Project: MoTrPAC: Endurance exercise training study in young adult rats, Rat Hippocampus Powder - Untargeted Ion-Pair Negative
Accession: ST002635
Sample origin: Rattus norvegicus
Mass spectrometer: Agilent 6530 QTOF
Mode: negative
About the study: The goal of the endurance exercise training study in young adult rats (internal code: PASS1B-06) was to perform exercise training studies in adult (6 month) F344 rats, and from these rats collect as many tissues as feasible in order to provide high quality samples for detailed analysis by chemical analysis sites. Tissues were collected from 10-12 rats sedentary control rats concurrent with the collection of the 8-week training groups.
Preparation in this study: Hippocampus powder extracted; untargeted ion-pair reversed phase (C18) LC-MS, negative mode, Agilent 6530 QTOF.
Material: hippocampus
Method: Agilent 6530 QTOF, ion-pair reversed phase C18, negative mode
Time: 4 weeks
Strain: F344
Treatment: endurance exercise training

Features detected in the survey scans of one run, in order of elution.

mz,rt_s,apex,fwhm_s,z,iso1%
1052.036,886,1.3e3,13,-,-
725.229,886,1.2e3,6,-,-
811.598,886,1.1e3,25,-,-
1142.031,886,1.1e3,9,-,-
1176.027,886,1.1e3,14,-,-
809.600,887,4.8e3,31,-,-
1142.692,887,4.7e3,7,1,64
675.227,887,4.4e3,8,1,43
760.206,887,2.7e3,9,1,46
1056.706,887,1.9e3,4,-,-
672.254,887,1.7e3,7,-,-
845.183,887,1.6e3,9,-,-
641.256,887,1.5e3,8,-,-
902.542,887,1.3e3,6,-,-
642.442,887,1.3e3,4,-,-
891.510,887,1.3e3,6,-,-
495.334,887,1.1e3,10,-,-
454.266,888,5.9e3,6,1,25
1053.661,888,4.0e3,7,-,-
522.304,888,3.5e3,7,1,41
654.302,888,2.7e3,9,-,-
253.217,888,2.4e3,8,-,-
561.356,888,2.3e3,7,-,-
62.987,888,2.2e3,8,-,-
366.243,888,1.7e3,6,-,-
945.564,888,1.6e3,7,-,-
935.532,888,1.4e3,6,-,-
857.509,888,1.4e3,9,1,59
901.536,888,1.3e3,5,-,-
935.991,888,1.1e3,7,-,-
410.237,889,5.8e3,6,-,-
742.429,889,4.1e3,7,-,-
616.252,889,2.4e3,5,-,-
323.189,889,2.0e3,7,-,-
981.020,889,1.9e3,31,-,-
1186.726,889,1.8e3,5,1,81
63.993,889,1.5e3,14,-,-
727.641,889,1.4e3,23,-,-
847.480,889,1.3e3,7,-,-
803.457,889,1.2e3,6,-,-
456.333,889,1.1e3,5,-,-
750.070,889,1.1e3,12,-,-
694.234,890,4.3e3,12,1,37
407.187,890,3.8e3,11,-,-
850.471,890,3.4e3,10,-,-
872.450,890,2.5e3,9,-,-
624.450,890,2.2e3,4,-,-
714.297,890,2.1e3,12,-,-
807.484,890,2.0e3,6,-,-
669.295,890,1.7e3,7,-,-
773.486,890,1.4e3,4,-,-
489.191,890,1.4e3,7,-,-
471.265,890,1.3e3,24,-,-
893.516,890,1.2e3,5,-,-
658.420,891,5.5e3,6,1,46
746.460,891,5.1e3,6,1,37
331.235,891,5.0e3,10,-,-
721.415,891,3.9e3,4,1,41
1067.609,891,2.2e3,5,-,-
375.182,891,1.9e3,4,-,-
580.116,891,1.7e3,11,-,-
463.136,891,1.7e3,4,-,-
641.355,891,1.7e3,7,-,-
953.493,891,1.6e3,4,-,-
755.211,891,1.4e3,6,-,-
674.361,891,1.4e3,9,-,-
553.340,891,1.3e3,8,-,-
584.346,891,1.3e3,22,-,-
583.286,891,1.2e3,14,-,-
794.459,891,1.2e3,6,-,-
395.231,891,1.2e3,4,-,-
861.538,891,1.1e3,6,-,-
868.520,892,4.2e3,5,1,52
690.299,892,4.0e3,6,1,39
552.330,892,3.4e3,10,-,-
928.085,892,2.5e3,5,-,-
670.234,892,2.1e3,14,-,-
775.274,892,1.8e3,6,-,-
673.358,892,1.8e3,7,-,-
826.468,892,1.7e3,6,-,-
860.251,892,1.6e3,16,-,-
823.614,892,1.4e3,30,-,-
568.366,892,1.3e3,5,-,-
587.366,892,1.3e3,8,-,-
1185.718,892,1.3e3,6,-,-
495.139,893,4.2e3,9,-,-
491.320,893,1.8e3,31,-,-
667.624,893,1.7e3,31,-,-
665.093,893,1.4e3,9,-,-
685.354,893,1.3e3,15,-,-
869.563,893,1.3e3,16,-,-
461.287,893,1.2e3,6,-,-
806.617,893,1.2e3,8,-,-
945.230,893,1.1e3,15,-,-
660.358,893,1.1e3,6,-,-
578.332,894,4.9e3,5,1,50
570.286,894,2.6e3,15,-,-
421.255,894,2.6e3,6,-,-
493.339,894,2.4e3,23,-,-
731.622,894,1.7e3,17,-,-
567.374,894,1.5e3,5,-,-
367.216,895,2.2e3,4,-,-
864.187,895,1.4e3,12,-,-
994.352,895,1.4e3,4,-,-
553.330,895,1.2e3,11,-,-
332.239,895,1.1e3,6,-,-
557.292,896,3.5e3,8,1,46
552.275,896,3.1e3,6,1,24
779.210,896,2.9e3,11,-,-
691.259,896,1.4e3,12,-,-
1049.563,897,2.2e3,5,-,-
688.285,897,1.9e3,13,-,-
708.349,897,1.8e3,13,-,-
611.263,897,1.6e3,13,-,-
411.241,897,1.6e3,11,-,-
621.306,897,1.4e3,11,-,-
303.233,897,1.3e3,6,-,-
787.611,897,1.2e3,10,-,-
898.537,897,1.1e3,4,-,-
1052.336,898,5.6e3,9,1,51
446.287,898,3.4e3,5,-,-
383.291,898,2.3e3,4,-,-
744.436,898,2.0e3,10,-,-
895.560,898,1.5e3,11,-,-
851.538,898,1.5e3,6,1,56
528.275,898,1.4e3,6,-,-
711.325,898,1.3e3,12,-,-
1068.611,898,1.3e3,12,-,-
770.288,898,1.1e3,7,-,-
582.282,899,3.3e3,6,-,-
684.350,899,2.6e3,9,-,-
586.260,899,2.5e3,12,-,-
687.326,899,2.3e3,8,1,60
607.324,899,2.1e3,7,-,-
807.510,899,2.1e3,7,1,49
502.286,899,1.8e3,7,-,-
656.265,899,1.8e3,7,-,-
763.485,899,1.5e3,8,-,-
451.266,899,1.4e3,11,-,-
667.258,899,1.1e3,6,-,-
612.361,900,6.0e3,8,-,-
656.420,900,4.6e3,8,-,-
656.384,900,4.2e3,9,1,45
700.413,900,3.5e3,8,1,41
647.321,900,2.3e3,8,-,-
942.102,900,2.0e3,6,-,-
495.297,900,1.9e3,18,-,-
565.358,900,1.4e3,8,-,-
549.363,900,1.4e3,7,-,-
722.406,900,1.3e3,10,1,70
568.334,901,4.8e3,7,1,39
457.236,901,1.5e3,10,-,-
653.291,901,1.3e3,7,-,-
697.437,901,1.1e3,10,-,-
496.313,902,4.4e3,23,-,-
607.263,902,2.4e3,5,-,-
543.308,902,1.2e3,14,-,-
653.410,902,1.2e3,8,-,-
657.269,902,1.1e3,8,-,-
581.321,903,5.5e3,6,-,-
578.346,903,4.9e3,7,1,43
424.178,903,4.9e3,5,-,-
591.292,903,3.3e3,6,-,-
475.329,903,1.4e3,26,-,-
868.562,903,1.3e3,10,-,-
660.347,903,1.3e3,7,-,-
1093.673,904,5.2e3,7,1,68
337.205,904,5.1e3,5,-,-
494.297,904,3.6e3,35,-,-
604.407,904,3.2e3,6,1,47
362.237,904,2.9e3,4,-,-
421.205,904,2.1e3,4,-,-
679.246,904,2.1e3,8,-,-
788.466,904,1.5e3,5,-,-
671.352,904,1.5e3,4,-,-
764.223,904,1.3e3,5,-,-
679.111,904,1.1e3,4,-,-
342.265,905,4.4e3,3,-,-
682.286,905,3.7e3,3,-,-
1049.647,905,3.5e3,6,-,-
1053.626,905,3.4e3,6,-,-
526.296,905,3.1e3,5,-,-
568.256,905,2.2e3,4,-,-
1005.620,905,2.0e3,5,1,57
920.543,905,1.8e3,5,-,-
965.569,905,1.3e3,5,-,-
876.514,905,1.3e3,7,-,-
485.279,905,1.2e3,12,-,-
832.493,905,1.1e3,5,-,-
497.278,907,1.3e3,4,-,-
808.536,908,5.8e3,4,1,75
1137.609,908,4.2e3,5,-,-
573.381,908,3.2e3,7,1,41
627.323,908,2.6e3,4,-,-
1005.545,908,2.3e3,4,1,49
920.470,908,2.0e3,4,-,-
718.360,908,1.9e3,6,-,-
1098.573,908,1.6e3,4,-,-
727.536,908,1.5e3,4,-,-
832.427,908,1.4e3,4,-,-
1154.600,908,1.4e3,4,1,69
809.219,908,1.3e3,4,-,-
806.243,908,1.3e3,4,-,-
731.567,908,1.3e3,4,-,-
469.253,908,1.1e3,4,-,-
982.132,909,4.6e3,4,1,32
389.279,909,3.1e3,4,1,38
1008.518,909,2.9e3,4,-,-
445.259,909,2.8e3,7,-,-
607.214,909,2.7e3,4,-,-
604.361,909,2.7e3,7,-,-
1137.541,909,2.7e3,4,-,-
834.467,909,2.4e3,4,1,58
388.223,909,2.4e3,4,-,-
956.046,909,2.3e3,4,-,-
983.918,909,2.1e3,4,-,-
591.245,909,2.1e3,4,-,-
671.344,909,2.0e3,6,-,-
656.341,909,1.8e3,6,-,-
493.299,909,1.6e3,5,-,-
667.575,909,1.6e3,4,1,45
629.270,909,1.6e3,4,-,-
1066.556,909,1.5e3,4,1,66
446.260,909,1.5e3,4,-,-
1004.545,909,1.5e3,4,-,-
876.449,909,1.5e3,4,-,-
594.088,909,1.3e3,4,-,-
679.057,909,1.3e3,4,-,-
868.497,909,1.3e3,4,-,-
486.839,909,1.3e3,4,-,-
1081.631,909,1.2e3,4,-,-
980.947,909,1.2e3,4,-,-
537.217,909,1.1e3,4,-,-
897.162,910,5.4e3,4,1,23
572.260,910,3.5e3,4,-,-
494.260,910,3.1e3,4,-,-
1067.104,910,2.9e3,4,-,-
721.275,910,2.8e3,4,-,-
470.226,910,2.5e3,4,-,-
1152.075,910,2.2e3,4,1,45
741.751,910,2.0e3,4,-,-
143.980,910,1.6e3,4,-,-
822.549,910,1.3e3,4,-,-
657.226,910,1.3e3,4,-,-
823.554,910,1.2e3,4,-,-
396.116,910,1.1e3,4,-,-
425.258,913,3.2e3,4,-,-
340.204,913,2.8e3,3,-,-
549.320,913,1.9e3,6,-,-
996.742,913,1.8e3,4,-,-
911.764,913,1.7e3,4,-,-
571.855,913,1.7e3,4,-,-
656.833,913,1.7e3,5,-,-
628.364,913,1.3e3,7,-,-
713.398,913,1.2e3,17,-,-
231.944,913,1.2e3,4,-,-
650.403,913,1.2e3,8,-,-
743.411,913,1.1e3,5,-,-
924.370,914,5.3e3,5,-,-
563.272,914,5.0e3,5,1,24
546.306,914,4.8e3,5,1,29
923.247,914,4.1e3,5,1,39
527.337,914,3.7e3,6,-,-
389.309,914,3.1e3,26,1,32
526.300,914,3.0e3,5,-,-
1008.223,914,3.0e3,5,1,43
1093.202,914,2.5e3,4,-,-
716.257,914,2.1e3,5,-,-
543.327,914,2.1e3,5,-,-
458.349,914,2.1e3,8,1,42
648.251,914,1.9e3,5,-,-
801.233,914,1.8e3,5,-,-
494.335,914,1.7e3,12,-,-
668.627,914,1.6e3,16,-,-
971.189,914,1.6e3,5,-,-
1178.177,914,1.5e3,4,-,-
760.429,914,1.5e3,4,-,-
733.227,914,1.3e3,4,-,-
1067.647,914,1.3e3,5,-,-
744.372,914,1.3e3,11,-,-
369.222,914,1.3e3,5,-,-
566.502,914,1.1e3,8,-,-
665.341,915,5.4e3,7,-,-
1104.684,915,3.6e3,4,1,58
673.370,915,2.8e3,6,1,35
469.285,915,2.6e3,5,-,-
670.396,915,2.1e3,8,-,-
568.324,915,2.0e3,9,-,-
747.343,915,1.9e3,6,1,39
999.643,915,1.8e3,4,-,-
607.337,915,1.7e3,5,-,-
141.017,915,1.6e3,5,-,-
631.338,915,1.3e3,9,-,-
513.312,915,1.3e3,6,-,-
460.283,915,1.3e3,10,-,-
161.093,915,1.2e3,12,-,-
399.323,915,1.1e3,41,-,-
687.384,916,3.9e3,6,1,34
684.409,916,2.8e3,9,1,44
461.291,916,2.6e3,6,-,-
1026.317,916,2.6e3,7,-,-
112.986,916,1.6e3,22,-,-
707.211,916,1.5e3,5,-,-
506.328,916,1.3e3,6,-,-
792.188,916,1.2e3,6,-,-
537.257,917,5.8e3,7,1,27
143.991,917,2.9e3,11,-,-
528.474,917,2.7e3,19,-,-
1164.649,917,2.6e3,13,-,-
622.234,917,1.8e3,7,-,-
1019.649,917,1.5e3,10,1,88
652.383,917,1.3e3,10,-,-
982.208,918,4.8e3,10,1,38
664.417,918,4.5e3,8,1,50
748.550,918,4.3e3,5,1,46
1163.709,918,3.8e3,8,1,74
727.414,918,3.6e3,8,1,41
950.388,918,3.4e3,8,1,54
534.284,918,3.0e3,7,-,-
1067.186,918,2.7e3,12,-,-
970.134,918,2.6e3,5,-,-
630.375,918,2.3e3,7,-,-
1131.678,918,2.2e3,6,1,60
1023.645,918,1.7e3,6,-,-
1117.566,918,1.4e3,5,-,-
894.255,918,1.2e3,9,-,-
1160.673,918,1.2e3,13,-,-
721.327,919,4.7e3,9,1,32
477.393,919,4.6e3,6,1,38
391.209,919,4.4e3,7,-,-
718.352,919,4.4e3,8,1,40
455.411,919,4.3e3,6,1,44
807.510,919,4.2e3,5,1,42
1134.656,919,4.0e3,7,1,46
804.537,919,3.9e3,6,1,54
724.302,919,3.8e3,11,1,40
540.336,919,3.2e3,4,1,38
1126.695,919,3.1e3,6,1,55
409.236,919,2.7e3,7,-,-
476.183,919,1.9e3,6,-,-
1170.722,919,1.6e3,6,1,47
530.307,919,1.6e3,8,-,-
889.517,919,1.5e3,4,1,47
472.234,919,1.5e3,8,-,-
473.213,919,1.4e3,6,-,-
720.402,919,1.3e3,12,1,58
601.362,919,1.1e3,6,-,-
1036.663,920,3.7e3,7,-,-
809.280,920,2.6e3,11,-,-
484.365,920,2.4e3,7,-,-
1111.770,920,2.2e3,5,1,49
441.204,920,2.0e3,5,-,-
806.304,920,2.0e3,9,1,38
1052.332,920,1.9e3,9,1,65
803.330,920,1.8e3,8,-,-
1152.163,920,1.8e3,9,-,-
1155.798,920,1.7e3,4,-,-
351.221,920,1.6e3,7,-,-
1082.669,921,5.6e3,7,1,55
1045.665,921,2.2e3,7,1,59
1067.743,921,1.8e3,5,1,96
487.340,921,1.2e3,7,-,-
891.280,921,1.2e3,10,-,-
1152.625,921,1.1e3,12,-,-
550.335,922,6.0e3,8,1,46
281.249,922,5.2e3,7,1,23
585.414,922,3.9e3,7,1,59
572.317,922,3.6e3,12,1,46
444.333,922,3.6e3,5,1,37
406.187,922,2.6e3,6,-,-
1023.717,922,2.1e3,5,-,-
569.343,922,1.9e3,10,-,-
979.694,922,1.7e3,6,1,60
806.499,922,1.5e3,7,-,-
482.297,923,4.7e3,6,-,-
973.626,923,4.2e3,6,1,69
421.237,923,3.1e3,6,1,38
1058.604,923,1.9e3,5,-,-
358.241,923,1.3e3,6,-,-
566.362,923,1.2e3,6,-,-
1163.646,924,4.0e3,6,-,-
770.455,924,3.3e3,7,1,54
648.248,924,3.0e3,7,-,-
733.226,924,1.7e3,7,-,-
63.993,924,1.6e3,11,-,-
818.201,924,1.5e3,6,-,-
561.357,924,1.2e3,64,-,-
1104.683,925,4.2e3,6,1,72
679.427,925,3.2e3,7,1,52
999.640,925,2.7e3,6,1,60
613.287,925,2.0e3,6,-,-
750.319,925,1.7e3,9,1,44
727.640,925,1.7e3,11,-,-
742.270,925,1.2e3,7,-,-
923.245,926,4.2e3,8,1,31
774.487,926,3.8e3,7,1,47
747.341,926,2.5e3,6,1,26
1189.661,926,2.3e3,6,1,59
729.388,926,2.0e3,9,-,-
506.324,926,2.0e3,5,1,37
